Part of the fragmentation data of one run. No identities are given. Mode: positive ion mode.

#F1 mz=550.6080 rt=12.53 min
mz 107.049 intensity 71
mz 123.114 intensity 77
mz 215.961 intensity 94
mz 237.142 intensity 69
mz 238.929 intensity 69
mz 239.244 intensity 100
mz 264.161 intensity 63
mz 273.138 intensity 71
mz 354.751 intensity 80
mz 381.115 intensity 57
mz 402.400 intensity 57
mz 446.372 intensity 74
mz 467.303 intensity 63
mz 508.138 intensity 57

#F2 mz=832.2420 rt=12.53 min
mz 221.079 intensity 17
mz 222.090 intensity 6
mz 281.052 intensity 35
mz 282.060 intensity 8
mz 333.172 intensity 6
mz 341.017 intensity 9
mz 355.075 intensity 100
mz 356.062 intensity 6
mz 356.073 intensity 5
mz 369.123 intensity 5
mz 429.089 intensity 21
mz 430.095 intensity 14
mz 746.895 intensity 5
mz 832.249 intensity 23

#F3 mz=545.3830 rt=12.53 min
mz 95.082 intensity 54
mz 177.045 intensity 57
mz 178.012 intensity 49
mz 216.932 intensity 62
mz 227.140 intensity 65
mz 235.054 intensity 59
mz 269.044 intensity 81
mz 319.155 intensity 100
mz 404.208 intensity 70
mz 418.210 intensity 54
mz 457.402 intensity 81
mz 463.185 intensity 57
mz 489.356 intensity 54
mz 500.187 intensity 54

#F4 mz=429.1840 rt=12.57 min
mz 80.956 intensity 16
mz 110.069 intensity 16
mz 143.982 intensity 10
mz 163.113 intensity 11
mz 219.946 intensity 8
mz 223.102 intensity 10
mz 237.142 intensity 8
mz 256.038 intensity 11
mz 317.091 intensity 100
mz 317.215 intensity 9
mz 318.097 intensity 14
mz 324.894 intensity 9
mz 371.162 intensity 13
mz 412.302 intensity 8

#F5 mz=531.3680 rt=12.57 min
mz 228.935 intensity 91
mz 234.165 intensity 22
mz 244.854 intensity 47
mz 265.171 intensity 23
mz 267.164 intensity 25
mz 307.125 intensity 26
mz 319.947 intensity 100
mz 388.320 intensity 30
mz 397.255 intensity 23
mz 445.255 intensity 25
mz 460.235 intensity 22
mz 503.349 intensity 60
mz 513.395 intensity 28

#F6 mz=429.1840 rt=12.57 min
mz 145.100 intensity 15
mz 186.137 intensity 21
mz 204.951 intensity 15
mz 213.136 intensity 35
mz 261.125 intensity 19
mz 262.143 intensity 16
mz 311.301 intensity 19
mz 317.085 intensity 100
mz 317.101 intensity 26
mz 324.950 intensity 17
mz 347.253 intensity 54
mz 364.184 intensity 16
mz 389.296 intensity 17
mz 411.092 intensity 21

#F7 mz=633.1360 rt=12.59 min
mz 101.097 intensity 44
mz 202.060 intensity 45
mz 211.128 intensity 85
mz 253.119 intensity 67
mz 256.822 intensity 35
mz 259.097 intensity 100
mz 297.091 intensity 33
mz 389.254 intensity 35
mz 469.771 intensity 42
mz 484.074 intensity 71
mz 493.271 intensity 44
mz 520.154 intensity 35
mz 540.175 intensity 35
mz 631.391 intensity 40

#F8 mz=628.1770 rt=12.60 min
mz 223.067 intensity 24
mz 267.002 intensity 14
mz 267.015 intensity 14
mz 281.049 intensity 21
mz 341.017 intensity 6
mz 341.032 intensity 8
mz 355.072 intensity 100
mz 356.066 intensity 14
mz 356.080 intensity 16
mz 371.102 intensity 45
mz 372.093 intensity 7
mz 372.108 intensity 12
mz 429.082 intensity 16
mz 430.101 intensity 8

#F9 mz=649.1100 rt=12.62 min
mz 225.878 intensity 26
mz 237.111 intensity 47
mz 337.098 intensity 44
mz 433.328 intensity 100
mz 484.989 intensity 28
mz 506.962 intensity 29
mz 519.293 intensity 32
mz 565.916 intensity 32
mz 594.367 intensity 31
mz 636.958 intensity 40

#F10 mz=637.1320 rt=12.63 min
mz 123.118 intensity 70
mz 353.197 intensity 100
mz 475.843 intensity 56
mz 609.256 intensity 44
mz 620.534 intensity 56
mz 630.981 intensity 64

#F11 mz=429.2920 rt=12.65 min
mz 140.080 intensity 100
mz 206.921 intensity 22
mz 233.066 intensity 25
mz 233.125 intensity 22
mz 285.125 intensity 27
mz 312.142 intensity 27
mz 339.243 intensity 40
mz 347.143 intensity 50
mz 361.007 intensity 25
mz 386.215 intensity 22
mz 393.181 intensity 40
mz 397.168 intensity 35
mz 415.039 intensity 27

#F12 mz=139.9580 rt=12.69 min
mz 58.029 intensity 10
mz 67.057 intensity 5
mz 69.036 intensity 5
mz 80.975 intensity 26
mz 80.980 intensity 12
mz 82.068 intensity 5
mz 98.062 intensity 5
mz 98.967 intensity 6
mz 98.985 intensity 20
mz 100.077 intensity 100
mz 115.055 intensity 5

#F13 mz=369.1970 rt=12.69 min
mz 193.119 intensity 64
mz 197.116 intensity 49
mz 207.099 intensity 46
mz 207.148 intensity 100
mz 209.113 intensity 31
mz 221.108 intensity 29
mz 221.152 intensity 31
mz 239.091 intensity 41
mz 249.152 intensity 55
mz 263.169 intensity 36
mz 277.161 intensity 38
mz 325.336 intensity 53
mz 327.975 intensity 31
mz 329.090 intensity 68

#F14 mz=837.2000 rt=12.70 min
mz 284.053 intensity 4
mz 299.019 intensity 4
mz 355.084 intensity 9
mz 357.065 intensity 10
mz 358.072 intensity 4
mz 455.785 intensity 4
mz 521.144 intensity 4
mz 547.631 intensity 5
mz 737.891 intensity 5
mz 756.952 intensity 5
mz 772.000 intensity 8
mz 779.167 intensity 4
mz 809.536 intensity 4
mz 837.202 intensity 100

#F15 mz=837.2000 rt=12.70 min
mz 221.074 intensity 4
mz 223.084 intensity 3
mz 295.113 intensity 3
mz 330.053 intensity 5
mz 358.060 intensity 3
mz 416.046 intensity 8
mz 492.047 intensity 4
mz 505.116 intensity 3
mz 520.887 intensity 3
mz 690.096 intensity 3
mz 771.077 intensity 3
mz 796.957 intensity 3
mz 809.867 intensity 3
mz 837.196 intensity 100

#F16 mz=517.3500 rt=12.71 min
mz 80.952 intensity 98
mz 202.019 intensity 44
mz 223.133 intensity 44
mz 234.039 intensity 51
mz 273.132 intensity 60
mz 289.062 intensity 42
mz 298.166 intensity 42
mz 339.214 intensity 62
mz 344.232 intensity 100
mz 347.181 intensity 47
mz 373.207 intensity 56
mz 453.251 intensity 64
mz 458.333 intensity 80
mz 477.193 intensity 62

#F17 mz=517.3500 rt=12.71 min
mz 73.047 intensity 21
mz 80.952 intensity 44
mz 130.027 intensity 25
mz 190.960 intensity 36
mz 241.082 intensity 27
mz 252.143 intensity 25
mz 293.055 intensity 23
mz 304.195 intensity 24
mz 321.830 intensity 29
mz 342.999 intensity 24
mz 402.175 intensity 27
mz 416.234 intensity 24
mz 462.259 intensity 100
mz 515.666 intensity 23

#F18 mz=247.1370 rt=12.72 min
mz 59.066 intensity 8
mz 83.058 intensity 5
mz 83.073 intensity 5
mz 107.056 intensity 6
mz 107.063 intensity 12
mz 124.088 intensity 100
mz 125.090 intensity 5
mz 141.017 intensity 13
mz 148.086 intensity 12
mz 148.098 intensity 6
mz 165.113 intensity 4
mz 173.075 intensity 8
mz 189.125 intensity 5
mz 204.146 intensity 8

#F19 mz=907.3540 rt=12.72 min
mz 357.204 intensity 3
mz 436.805 intensity 3
mz 449.987 intensity 3
mz 481.362 intensity 3
mz 601.346 intensity 3
mz 714.827 intensity 2
mz 785.350 intensity 3
mz 825.758 intensity 3
mz 846.995 intensity 3
mz 875.550 intensity 3
mz 899.937 intensity 3
mz 907.350 intensity 100

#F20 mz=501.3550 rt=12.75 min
mz 87.033 intensity 23
mz 133.071 intensity 20
mz 147.063 intensity 10
mz 244.855 intensity 13
mz 277.164 intensity 34
mz 295.172 intensity 100
mz 296.174 intensity 9
mz 399.304 intensity 18
mz 440.070 intensity 13
mz 483.287 intensity 9

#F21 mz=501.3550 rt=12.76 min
mz 129.068 intensity 65
mz 135.083 intensity 65
mz 203.020 intensity 40
mz 230.121 intensity 40
mz 231.094 intensity 42
mz 241.031 intensity 52
mz 277.162 intensity 100
mz 305.081 intensity 40
mz 311.145 intensity 44
mz 317.221 intensity 79
mz 359.653 intensity 44
mz 396.293 intensity 44
mz 457.285 intensity 52
mz 460.302 intensity 81

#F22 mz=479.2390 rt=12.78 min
mz 156.047 intensity 13
mz 156.055 intensity 68
mz 156.065 intensity 20
mz 157.061 intensity 23
mz 205.028 intensity 11
mz 206.042 intensity 9
mz 236.967 intensity 9
mz 310.031 intensity 10
mz 318.169 intensity 100
mz 367.134 intensity 41
mz 367.148 intensity 30
mz 393.235 intensity 16
mz 397.262 intensity 10
mz 479.243 intensity 32

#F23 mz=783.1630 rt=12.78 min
mz 115.961 intensity 76
mz 184.072 intensity 58
mz 227.145 intensity 61
mz 259.082 intensity 61
mz 365.966 intensity 58
mz 371.029 intensity 82
mz 374.804 intensity 64
mz 434.388 intensity 100
mz 436.917 intensity 79
mz 524.322 intensity 88
mz 575.078 intensity 61
mz 640.434 intensity 76
mz 701.958 intensity 73
mz 702.940 intensity 64

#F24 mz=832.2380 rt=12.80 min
mz 221.079 intensity 6
mz 221.087 intensity 18
mz 223.092 intensity 8
mz 281.050 intensity 12
mz 281.063 intensity 8
mz 282.052 intensity 9
mz 341.034 intensity 4
mz 355.070 intensity 100
mz 356.062 intensity 9
mz 356.076 intensity 6
mz 369.112 intensity 5
mz 415.044 intensity 8
mz 429.088 intensity 14
mz 832.249 intensity 21

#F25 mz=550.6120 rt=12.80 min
mz 81.072 intensity 44
mz 106.951 intensity 51
mz 133.093 intensity 100
mz 186.958 intensity 56
mz 269.059 intensity 56
mz 290.073 intensity 44
mz 331.938 intensity 47
mz 358.212 intensity 49
mz 383.175 intensity 44
mz 395.219 intensity 44
mz 429.285 intensity 56
mz 437.233 intensity 47
mz 458.986 intensity 53
mz 486.100 intensity 44

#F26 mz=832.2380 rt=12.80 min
mz 221.089 intensity 8
mz 221.110 intensity 4
mz 281.050 intensity 21
mz 282.052 intensity 5
mz 342.012 intensity 6
mz 355.071 intensity 100
mz 356.073 intensity 20
mz 416.042 intensity 6
mz 429.089 intensity 8
mz 430.092 intensity 7
mz 430.105 intensity 4
mz 503.110 intensity 12
mz 578.120 intensity 4
mz 832.237 intensity 20

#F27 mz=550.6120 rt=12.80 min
mz 83.086 intensity 34
mz 134.014 intensity 33
mz 165.103 intensity 34
mz 175.041 intensity 100
mz 281.303 intensity 34
mz 285.099 intensity 40
mz 289.111 intensity 31
mz 306.843 intensity 78
mz 314.998 intensity 33
mz 351.011 intensity 34
mz 366.194 intensity 36
mz 383.174 intensity 34
mz 437.167 intensity 41
mz 451.210 intensity 45

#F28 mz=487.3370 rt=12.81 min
mz 87.920 intensity 43
mz 188.041 intensity 49
mz 219.972 intensity 38
mz 225.890 intensity 38
mz 237.088 intensity 100
mz 239.025 intensity 51
mz 279.124 intensity 96
mz 283.097 intensity 43
mz 285.051 intensity 66
mz 313.271 intensity 45
mz 349.124 intensity 38
mz 411.266 intensity 40
mz 471.372 intensity 51

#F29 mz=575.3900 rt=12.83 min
mz 145.999 intensity 42
mz 192.072 intensity 38
mz 261.210 intensity 42
mz 328.999 intensity 50
mz 369.214 intensity 100
mz 374.913 intensity 40
mz 439.209 intensity 40
mz 462.202 intensity 40

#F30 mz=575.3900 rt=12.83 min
mz 89.065 intensity 48
mz 223.046 intensity 43
mz 320.966 intensity 43
mz 327.006 intensity 71
mz 361.052 intensity 55
mz 437.951 intensity 43
mz 443.792 intensity 88
mz 444.251 intensity 57
mz 459.229 intensity 79
mz 463.947 intensity 43
mz 507.300 intensity 100
mz 557.527 intensity 48
mz 567.329 intensity 43
mz 575.383 intensity 51

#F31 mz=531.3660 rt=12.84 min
mz 107.969 intensity 64
mz 191.105 intensity 73
mz 229.153 intensity 55
mz 278.033 intensity 73
mz 288.011 intensity 55
mz 297.209 intensity 58
mz 314.080 intensity 58
mz 464.257 intensity 100

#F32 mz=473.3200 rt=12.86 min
mz 87.048 intensity 35
mz 185.058 intensity 20
mz 203.068 intensity 17
mz 217.035 intensity 25
mz 220.024 intensity 28
mz 231.102 intensity 28
mz 265.111 intensity 19
mz 269.045 intensity 37
mz 301.196 intensity 19
mz 473.318 intensity 100

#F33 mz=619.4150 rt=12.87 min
mz 217.016 intensity 17
mz 242.979 intensity 16
mz 247.094 intensity 15
mz 346.142 intensity 16
mz 381.193 intensity 13
mz 388.904 intensity 16
mz 571.376 intensity 17
mz 572.350 intensity 12
mz 574.459 intensity 28
mz 619.422 intensity 100

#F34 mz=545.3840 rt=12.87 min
mz 262.251 intensity 5
mz 275.168 intensity 6
mz 316.309 intensity 6
mz 319.187 intensity 12
mz 327.125 intensity 5
mz 361.300 intensity 5
mz 371.324 intensity 5
mz 412.139 intensity 4
mz 500.243 intensity 7
mz 545.391 intensity 100

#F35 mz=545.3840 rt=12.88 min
mz 82.039 intensity 48
mz 158.961 intensity 52
mz 171.116 intensity 100
mz 184.105 intensity 71
mz 268.112 intensity 43
mz 285.038 intensity 52
mz 342.284 intensity 50
mz 384.317 intensity 57
mz 408.952 intensity 43
mz 417.060 intensity 60
mz 421.958 intensity 57
mz 458.239 intensity 50
mz 463.201 intensity 43
mz 463.873 intensity 48

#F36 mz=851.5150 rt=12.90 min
mz 123.115 intensity 1
mz 280.158 intensity 1
mz 339.925 intensity 1
mz 392.158 intensity 1
mz 395.241 intensity 1
mz 444.954 intensity 1
mz 479.266 intensity 1
mz 761.522 intensity 1
mz 806.339 intensity 1
mz 810.971 intensity 2
mz 822.520 intensity 1
mz 824.542 intensity 1
mz 848.928 intensity 1
mz 851.517 intensity 100

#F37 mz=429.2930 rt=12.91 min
mz 95.086 intensity 67
mz 123.088 intensity 67
mz 125.103 intensity 100
mz 150.072 intensity 84
mz 178.083 intensity 40
mz 205.812 intensity 44
mz 269.029 intensity 40
mz 276.103 intensity 51
mz 301.173 intensity 80
mz 307.096 intensity 42
mz 388.280 intensity 53
mz 393.275 intensity 40
mz 415.033 intensity 64

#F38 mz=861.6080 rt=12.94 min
mz 127.147 intensity 54
mz 240.818 intensity 65
mz 307.231 intensity 49
mz 423.183 intensity 65
mz 620.454 intensity 57
mz 645.472 intensity 70
mz 695.964 intensity 86
mz 731.234 intensity 54
mz 758.562 intensity 70
mz 787.585 intensity 98
mz 789.574 intensity 100
mz 796.840 intensity 54
mz 798.720 intensity 89
mz 843.585 intensity 51

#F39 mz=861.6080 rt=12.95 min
mz 115.075 intensity 4
mz 207.169 intensity 3
mz 291.117 intensity 4
mz 405.289 intensity 3
mz 545.344 intensity 3
mz 615.393 intensity 3
mz 657.496 intensity 3
mz 747.770 intensity 3
mz 771.368 intensity 3
mz 787.569 intensity 28
mz 787.597 intensity 5
mz 788.558 intensity 9
mz 788.596 intensity 8
mz 861.605 intensity 100

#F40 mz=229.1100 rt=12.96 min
mz 108.067 intensity 4
mz 123.090 intensity 4
mz 125.017 intensity 4
mz 131.061 intensity 6
mz 148.087 intensity 100
mz 158.071 intensity 7
mz 213.102 intensity 11

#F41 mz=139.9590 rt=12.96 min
mz 58.033 intensity 5
mz 69.034 intensity 10
mz 69.039 intensity 14
mz 72.077 intensity 5
mz 80.973 intensity 15
mz 82.067 intensity 8
mz 97.075 intensity 8
mz 98.985 intensity 13
mz 100.076 intensity 100
mz 105.068 intensity 4
mz 115.053 intensity 13

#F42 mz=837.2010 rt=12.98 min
mz 224.089 intensity 5
mz 355.067 intensity 4
mz 357.070 intensity 10
mz 359.060 intensity 5
mz 371.104 intensity 5
mz 374.150 intensity 5
mz 388.004 intensity 7
mz 469.128 intensity 7
mz 593.239 intensity 4
mz 593.472 intensity 7
mz 654.923 intensity 5
mz 796.997 intensity 7
mz 819.189 intensity 5
mz 837.209 intensity 100

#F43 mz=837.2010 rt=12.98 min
mz 267.945 intensity 9
mz 355.071 intensity 5
mz 357.063 intensity 5
mz 357.076 intensity 5
mz 358.088 intensity 5
mz 358.821 intensity 4
mz 434.101 intensity 7
mz 486.241 intensity 5
mz 499.300 intensity 4
mz 506.106 intensity 11
mz 588.323 intensity 4
mz 755.617 intensity 6
mz 820.639 intensity 5
mz 837.199 intensity 100

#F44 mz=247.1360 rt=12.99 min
mz 66.040 intensity 4
mz 83.055 intensity 4
mz 107.072 intensity 4
mz 124.086 intensity 100
mz 124.093 intensity 42
mz 125.095 intensity 14
mz 141.016 intensity 8
mz 148.084 intensity 8
mz 148.098 intensity 4
mz 164.092 intensity 7
mz 201.052 intensity 4
mz 205.062 intensity 5
mz 207.036 intensity 6
mz 219.106 intensity 4

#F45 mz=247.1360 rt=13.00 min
mz 83.059 intensity 3
mz 94.055 intensity 7
mz 107.060 intensity 2
mz 121.118 intensity 3
mz 124.085 intensity 100
mz 124.095 intensity 45
mz 125.090 intensity 23
mz 133.085 intensity 3
mz 148.085 intensity 5
mz 149.082 intensity 3
mz 163.104 intensity 4
mz 165.120 intensity 4
mz 190.123 intensity 4
mz 201.050 intensity 7

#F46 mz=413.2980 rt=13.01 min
mz 123.114 intensity 43
mz 205.038 intensity 45
mz 239.092 intensity 45
mz 253.113 intensity 43
mz 267.069 intensity 41
mz 299.126 intensity 61
mz 313.154 intensity 100
mz 316.273 intensity 47
mz 332.219 intensity 43
mz 336.183 intensity 55
mz 353.214 intensity 41
mz 373.150 intensity 49
mz 373.232 intensity 82
mz 373.253 intensity 98

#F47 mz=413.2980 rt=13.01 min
mz 127.038 intensity 84
mz 152.200 intensity 92
mz 165.057 intensity 72
mz 195.064 intensity 100
mz 197.099 intensity 72
mz 209.111 intensity 72
mz 247.093 intensity 92
mz 303.129 intensity 76
mz 324.030 intensity 72
mz 329.171 intensity 84
mz 337.178 intensity 80
mz 378.222 intensity 80

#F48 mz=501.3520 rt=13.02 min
mz 135.083 intensity 12
mz 191.026 intensity 11
mz 237.031 intensity 17
mz 295.176 intensity 100
mz 379.796 intensity 33
mz 454.320 intensity 12
mz 458.196 intensity 23
mz 479.266 intensity 13

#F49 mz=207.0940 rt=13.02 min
mz 83.057 intensity 16
mz 83.060 intensity 7
mz 97.963 intensity 16
mz 98.965 intensity 18
mz 110.065 intensity 7
mz 115.956 intensity 9
mz 121.069 intensity 13
mz 124.089 intensity 65
mz 124.962 intensity 7
mz 133.062 intensity 11
mz 148.089 intensity 100
mz 149.062 intensity 6
mz 149.099 intensity 12
mz 165.120 intensity 6

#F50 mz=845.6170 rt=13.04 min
mz 129.074 intensity 52
mz 351.862 intensity 80
mz 379.055 intensity 50
mz 400.371 intensity 52
mz 419.321 intensity 48
mz 452.147 intensity 60
mz 461.984 intensity 63
mz 629.482 intensity 80
mz 653.604 intensity 45
mz 742.896 intensity 48
mz 746.972 intensity 48
mz 747.306 intensity 65
mz 785.686 intensity 92
mz 817.438 intensity 100

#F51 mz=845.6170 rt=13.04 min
mz 321.242 intensity 3
mz 473.467 intensity 2
mz 505.334 intensity 2
mz 548.369 intensity 4
mz 687.458 intensity 3
mz 715.586 intensity 2
mz 728.781 intensity 4
mz 742.506 intensity 2
mz 787.674 intensity 4
mz 800.640 intensity 6
mz 805.991 intensity 3
mz 827.750 intensity 3
mz 832.420 intensity 2
mz 845.608 intensity 100

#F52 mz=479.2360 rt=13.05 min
mz 89.061 intensity 16
mz 156.056 intensity 65
mz 183.077 intensity 15
mz 205.029 intensity 8
mz 206.041 intensity 17
mz 223.099 intensity 8
mz 275.082 intensity 10
mz 301.173 intensity 9
mz 317.156 intensity 9
mz 318.140 intensity 12
mz 318.164 intensity 100
mz 319.173 intensity 28
mz 367.136 intensity 29
mz 440.295 intensity 9

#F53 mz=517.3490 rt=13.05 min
mz 119.955 intensity 48
mz 204.034 intensity 100
mz 234.139 intensity 31
mz 235.133 intensity 44
mz 315.196 intensity 33
mz 398.448 intensity 30
mz 442.237 intensity 33
mz 470.276 intensity 66
mz 489.289 intensity 33

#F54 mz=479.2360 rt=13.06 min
mz 156.055 intensity 77
mz 156.064 intensity 28
mz 157.061 intensity 11
mz 205.029 intensity 13
mz 206.040 intensity 24
mz 239.161 intensity 12
mz 317.162 intensity 21
mz 318.159 intensity 100
mz 319.172 intensity 22
mz 366.139 intensity 15
mz 367.133 intensity 70
mz 367.147 intensity 32
mz 368.159 intensity 12
mz 439.281 intensity 20

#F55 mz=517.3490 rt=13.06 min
mz 81.069 intensity 41
mz 137.064 intensity 61
mz 146.102 intensity 100
mz 233.023 intensity 56
mz 247.042 intensity 30
mz 262.078 intensity 54
mz 274.110 intensity 53
mz 295.187 intensity 34
mz 297.908 intensity 39
mz 317.926 intensity 41
mz 349.192 intensity 32
mz 360.331 intensity 34
mz 363.174 intensity 37
mz 397.360 intensity 34

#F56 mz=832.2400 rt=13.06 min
mz 221.080 intensity 3
mz 221.091 intensity 6
mz 281.052 intensity 18
mz 282.052 intensity 4
mz 341.036 intensity 3
mz 355.072 intensity 100
mz 356.072 intensity 17
mz 416.034 intensity 2
mz 429.085 intensity 6
mz 431.100 intensity 2
mz 503.103 intensity 5
mz 503.117 intensity 4
mz 577.140 intensity 6
mz 832.243 intensity 16

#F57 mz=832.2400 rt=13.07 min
mz 221.078 intensity 4
mz 221.091 intensity 10
mz 222.087 intensity 5
mz 281.053 intensity 25
mz 341.025 intensity 3
mz 355.071 intensity 100
mz 356.070 intensity 21
mz 429.094 intensity 10
mz 503.116 intensity 11
mz 577.116 intensity 3
mz 577.139 intensity 6
mz 578.144 intensity 3
mz 578.158 intensity 3
mz 832.231 intensity 16

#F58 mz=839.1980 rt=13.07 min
mz 230.203 intensity 6
mz 298.245 intensity 4
mz 300.220 intensity 5
mz 392.973 intensity 5
mz 396.963 intensity 3
mz 445.183 intensity 5
mz 483.731 intensity 4
mz 523.484 intensity 14
mz 793.480 intensity 7
mz 794.726 intensity 4
mz 809.318 intensity 4
mz 831.081 intensity 4
mz 839.193 intensity 100

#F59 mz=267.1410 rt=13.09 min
mz 80.973 intensity 5
mz 98.986 intensity 100
mz 100.967 intensity 8
mz 121.110 intensity 8
mz 123.121 intensity 8
mz 124.047 intensity 6
mz 149.034 intensity 9
mz 161.097 intensity 13
mz 226.111 intensity 6
mz 237.146 intensity 6
mz 252.170 intensity 12

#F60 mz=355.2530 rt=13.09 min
mz 139.077 intensity 54
mz 165.056 intensity 69
mz 165.130 intensity 44
mz 211.785 intensity 58
mz 217.124 intensity 63
mz 223.101 intensity 100
mz 229.150 intensity 38
mz 248.130 intensity 35
mz 255.036 intensity 35
mz 267.150 intensity 58
mz 271.006 intensity 35
mz 299.170 intensity 98
mz 315.154 intensity 50
mz 319.190 intensity 40

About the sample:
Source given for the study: cover crops
Preparation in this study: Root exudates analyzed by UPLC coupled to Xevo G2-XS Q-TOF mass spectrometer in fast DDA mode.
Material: root exudate
Title: CoverCrop RootExudates LCMS/MS DDA
Accession: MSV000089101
